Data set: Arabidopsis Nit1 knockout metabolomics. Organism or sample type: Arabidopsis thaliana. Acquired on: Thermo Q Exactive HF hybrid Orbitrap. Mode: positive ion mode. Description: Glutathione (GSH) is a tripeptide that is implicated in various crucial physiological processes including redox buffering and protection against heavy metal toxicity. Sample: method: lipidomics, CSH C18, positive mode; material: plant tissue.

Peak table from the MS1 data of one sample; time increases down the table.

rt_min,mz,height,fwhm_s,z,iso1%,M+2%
4.41,156.113,7.4e5,11,-,-,-
4.41,159.031,6.9e5,10,-,-,-
4.41,702.506,5.4e5,5,1,47,-
4.41,259.148,4.1e5,6,-,-,-
4.41,129.102,3.9e5,7,-,-,-
4.41,212.074,3.3e5,9,-,-,-
4.41,906.620,3.2e5,2,1,28,-
4.42,878.577,1.9e6,3,1,41,15
4.42,785.519,1.6e6,3,1,52,-
4.42,601.520,1.6e6,3,1,42,10
4.42,905.580,1.3e6,3,1,51,17
4.42,911.572,1.3e6,2,1,49,-
4.42,214.080,1.2e6,6,-,-,-
4.42,799.526,9.7e5,5,1,26,-
4.42,776.548,3.6e5,3,1,47,-
4.42,961.587,3.5e5,3,1,56,-
4.42,813.493,3.4e5,6,-,-,-
4.42,767.485,3.2e5,2,-,-,-
4.43,883.532,8.5e5,3,1,52,21
4.43,861.549,7.1e5,3,-,-,-
4.43,228.105,4.8e5,7,-,-,-
4.43,359.316,3.7e5,8,-,-,-
4.43,376.343,3.6e5,9,-,-,-
4.43,716.230,3.6e5,2,-,-,-
4.44,324.217,3.9e6,6,-,-,-
4.44,150.027,1.8e6,14,1,7,-
4.44,199.189,1.8e6,17,-,-,-
4.44,782.499,1.4e6,3,1,43,15
4.44,171.149,3.8e5,10,-,-,-
4.44,425.296,3.7e5,3,2,71,-
4.44,728.525,3.4e5,4,1,59,-
4.44,808.550,4.0e6,3,1,50,14
4.44,301.141,2.1e6,4,1,19,-
4.44,959.571,3.6e5,4,-,-,-
4.45,700.493,3.4e6,3,1,45,-
4.45,769.489,1.3e6,4,1,54,-
4.45,436.343,1.1e6,5,1,33,-
4.45,771.505,1.1e6,8,1,46,14
4.45,770.580,8.4e5,3,1,43,-
4.45,722.475,6.4e5,2,1,39,-
4.45,413.267,6.4e5,4,1,27,-
4.45,563.468,5.6e5,3,1,36,-
4.45,247.167,4.4e5,11,-,-,-
4.45,804.478,3.5e5,3,1,42,-
4.46,767.508,1.5e6,2,1,41,-
4.46,300.145,9.3e5,11,1,8,43
4.46,325.221,8.0e5,7,1,9,-
4.46,666.547,6.2e5,3,1,41,-
4.47,187.058,4.6e5,8,-,-,-
4.47,214.102,1.1e6,6,-,-,-
4.47,790.586,4.5e5,3,1,56,-
4.48,762.554,3.4e6,3,1,50,-
4.48,531.408,1.7e6,3,1,29,-
4.48,366.264,9.1e5,11,1,25,-
4.48,791.482,4.6e5,2,-,-,-
4.48,561.489,4.2e5,3,1,21,-
4.49,258.098,4.8e5,10,-,-,-
4.49,214.109,3.3e5,4,-,-,-
4.49,236.168,1.6e6,13,-,-,-
4.49,726.507,1.3e6,5,1,57,-
4.49,630.510,7.2e5,4,1,42,-
4.49,350.255,6.4e5,12,-,-,-
4.49,191.071,5.2e5,6,-,-,-
4.49,417.241,4.3e5,2,-,-,-
4.49,919.559,3.3e5,5,1,83,-
4.50,881.522,3.9e6,2,1,64,29
4.50,786.505,2.5e6,5,1,54,-
4.50,191.133,2.1e6,3,-,-,-
4.50,143.873,1.8e6,3,-,-,-
4.50,788.547,1.6e6,2,1,48,30
4.50,191.138,1.4e6,3,2,13,-
4.50,834.623,1.4e6,3,1,38,-
4.50,903.490,1.4e6,2,1,64,45
4.50,970.648,1.3e6,3,1,68,-
4.50,143.877,1.2e6,3,-,-,-
4.50,599.505,1.2e6,4,1,35,-
4.50,791.555,1.2e6,3,-,-,-
4.50,191.383,1.0e6,3,-,-,-
4.50,906.617,8.5e5,2,1,44,-
4.50,715.510,7.3e5,5,-,-,-
4.50,144.124,7.2e5,3,-,-,-
4.50,159.011,6.6e5,10,-,-,-
4.50,191.389,6.4e5,3,-,-,-
4.50,467.277,6.2e5,2,-,-,-
4.50,698.501,6.2e5,2,1,67,-
4.50,626.537,5.7e5,2,-,-,-
4.50,585.452,5.7e5,3,-,-,-
4.50,785.470,5.6e5,2,-,-,-
4.50,478.390,5.6e5,8,-,-,-
4.50,1048.722,5.5e5,2,-,-,-
4.50,186.876,5.2e5,3,-,-,-
4.50,209.081,5.1e5,2,-,-,-
4.50,144.128,4.6e5,3,-,-,-
4.50,144.175,3.6e5,11,-,-,-
4.50,569.436,3.4e5,2,-,-,-
4.50,186.881,3.3e5,3,-,-,-
4.50,167.034,3.2e5,3,-,-,-
4.51,397.347,3.0e6,3,1,33,-
4.51,659.937,5.4e5,2,-,-,-
4.51,627.538,4.3e5,2,-,-,-
4.51,933.577,3.9e5,3,-,-,-
4.51,659.434,3.6e5,2,-,-,-
4.52,424.794,9.2e5,4,2,78,-
4.52,729.505,4.1e5,3,-,-,-
4.53,784.556,2.4e6,2,1,40,-
4.53,476.410,1.0e6,2,-,-,-
4.53,812.582,5.1e5,4,-,-,-
4.53,747.602,4.7e5,4,-,-,-
4.53,713.497,4.4e5,2,-,-,-
4.53,734.581,4.3e5,2,-,-,-
4.53,583.415,3.2e5,4,-,-,-
4.53,601.519,3.9e6,3,1,46,10
4.53,878.578,3.2e6,3,1,47,18
4.53,774.564,1.4e6,2,1,45,-
4.53,131.163,1.3e6,14,-,-,-
4.53,806.577,9.2e5,2,1,53,-
4.53,909.500,8.9e5,2,1,83,-
4.53,903.565,6.3e5,7,1,63,-
4.53,445.368,4.8e5,3,-,-,-
4.53,646.426,4.6e5,2,-,-,-
4.53,780.517,4.4e5,2,-,-,-
4.54,861.551,1.4e6,2,1,53,-
4.54,938.592,9.5e5,2,-,-,-
4.54,281.165,7.0e5,13,-,-,-
4.54,925.533,4.6e5,2,-,-,-
4.54,600.507,4.3e5,2,-,-,-
4.55,571.472,3.0e6,4,1,46,-
4.55,337.274,2.8e6,2,1,23,-
4.55,385.347,2.6e6,3,1,29,-
4.55,309.242,2.6e6,2,-,-,-
4.55,563.468,1.8e6,2,-,-,-
4.55,192.142,9.4e5,3,-,-,-
4.55,403.770,8.3e5,2,-,-,-
4.55,192.388,7.4e5,3,-,-,-
4.55,192.393,4.3e5,3,-,-,-
4.56,192.137,1.6e6,3,-,-,-
4.56,751.535,8.0e5,3,-,-,-
4.56,417.337,3.2e5,2,-,-,-
4.56,731.877,1.5e6,3,-,-,-
4.56,159.030,8.3e5,2,-,-,-
4.58,184.074,4.0e6,5,-,-,-
4.58,762.308,2.2e6,3,-,-,-
4.58,750.865,2.2e6,3,-,-,-
4.58,189.642,1.7e6,3,-,-,-
4.58,311.259,1.4e6,4,-,-,-
4.58,125.000,1.1e6,4,-,-,-
4.58,304.211,2.7e6,3,-,-,-
4.60,233.154,2.6e6,4,-,-,-
4.60,233.161,1.6e6,4,-,-,-
4.60,233.405,1.6e6,3,-,-,-
4.60,233.411,8.3e5,3,-,-,-
4.63,937.587,4.1e6,3,1,56,-
4.63,786.530,1.8e6,4,-,-,-
4.63,787.583,1.3e6,3,-,-,-
4.63,793.565,1.0e6,1,-,-,-
4.63,782.191,6.8e5,3,-,-,-
4.63,750.565,1.4e6,3,-,-,-
4.63,782.414,1.2e6,2,-,-,-
4.63,215.088,5.9e5,4,-,-,-
4.64,570.511,2.2e6,3,-,-,-
4.64,809.791,1.1e6,2,-,-,-
4.65,826.596,2.1e6,2,1,39,-
4.65,413.802,1.9e6,2,-,-,-
4.65,807.536,7.5e5,3,-,-,-
4.67,337.274,4.1e6,3,1,19,-
4.67,198.641,3.4e6,3,-,-,-
4.67,963.604,2.6e6,5,-,-,-
4.67,597.488,2.4e6,3,1,54,-
4.67,198.647,2.1e6,3,-,-,-
4.67,198.892,1.6e6,3,-,-,-
4.67,777.555,1.6e6,2,-,-,-
4.67,198.897,1.0e6,3,-,-,-
4.67,781.560,7.5e5,5,-,-,-
4.67,806.530,5.9e5,3,-,-,-
4.67,137.370,4.5e5,3,-,-,-
4.67,137.372,3.3e5,2,-,-,-
4.67,199.143,3.2e5,2,-,-,-
4.69,821.590,2.2e6,3,-,-,-
4.69,743.485,1.7e6,3,-,-,-
4.69,964.607,1.3e6,4,1,49,-
4.69,815.507,9.9e5,3,-,-,-
4.69,179.139,6.0e5,2,-,-,-
4.69,186.135,5.2e5,2,-,-,-
4.69,179.143,3.7e5,2,-,-,-
4.69,718.539,3.2e6,2,1,39,-
4.69,187.062,7.3e5,4,-,-,-
4.69,242.121,4.9e5,3,-,-,-
4.69,325.221,3.8e5,3,-,-,-
4.70,790.560,2.7e6,2,1,40,-
4.70,601.520,2.2e6,2,1,44,-
4.70,919.560,1.9e6,2,1,48,19
4.70,773.533,7.9e5,2,-,-,-
4.70,436.342,6.0e5,2,-,-,-
4.70,938.591,5.3e5,2,-,-,-
4.70,778.540,5.1e5,3,-,-,-
4.70,951.584,4.5e5,2,-,-,-
4.70,852.611,4.2e5,2,-,-,-
4.70,188.055,3.8e5,3,-,-,-
4.71,698.500,3.9e6,2,1,40,-
4.71,736.491,2.6e6,2,1,43,-
